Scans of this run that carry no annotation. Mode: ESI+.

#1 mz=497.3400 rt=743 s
strong (>30%): 478.657
medium (5-30%): 479.390
weak (<5%): 185.098

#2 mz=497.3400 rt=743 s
strong (>30%): 478.571
medium (5-30%): 184.065 479.341
weak (<5%): 185.063

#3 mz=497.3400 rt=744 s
strong (>30%): 184.112 479.408
medium (5-30%): 185.070
weak (<5%): 258.193

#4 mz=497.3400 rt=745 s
strong (>30%): 184.107 479.393
medium (5-30%): 185.089
weak (<5%): 258.200 480.107

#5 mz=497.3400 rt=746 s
strong (>30%): 184.113 478.659
medium (5-30%): 479.402
weak (<5%): 185.110 480.107

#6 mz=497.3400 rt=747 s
strong (>30%): 478.653
medium (5-30%): 479.377
weak (<5%): 185.061

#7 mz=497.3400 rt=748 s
strong (>30%): 478.561
medium (5-30%): 184.099 479.367
weak (<5%): 185.073

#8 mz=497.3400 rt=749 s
strong (>30%): 184.123 478.652
medium (5-30%): 479.418
weak (<5%): 185.084

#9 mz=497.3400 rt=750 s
strong (>30%): 184.109 478.424 479.393
medium (5-30%): 185.095

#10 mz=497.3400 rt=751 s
strong (>30%): 184.092 479.421
medium (5-30%): 185.082
weak (<5%): 258.233

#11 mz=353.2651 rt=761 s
strong (>30%): 293.005 309.254 320.292 321.296 323.127 325.098 335.271
medium (5-30%): 123.096 181.222 187.101 189.237 211.150 213.253 217.077 225.248 228.122 238.218 241.184 250.244 279.301 281.194 294.108 294.974 297.347 307.381 310.265 311.014 319.335 322.335 324.142 326.150 333.743 338.316 339.262 349.234 351.357

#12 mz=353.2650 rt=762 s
strong (>30%): 293.174 307.382 308.349 309.322 321.394 322.852 325.132 335.379
medium (5-30%): 163.090 175.149 179.091 191.190 202.046 219.243 231.194 233.296 243.248 251.240 265.172 279.268 281.300 283.174 294.267 295.348 296.360 297.262 305.379 310.319 311.072 312.178 320.353 330.725 334.402 339.120 343.316 350.814

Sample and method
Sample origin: Homo sapiens
Mass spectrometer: LTQ Orbitrap Velos (Thermo Scientific)
Material: maternal plasma
Project: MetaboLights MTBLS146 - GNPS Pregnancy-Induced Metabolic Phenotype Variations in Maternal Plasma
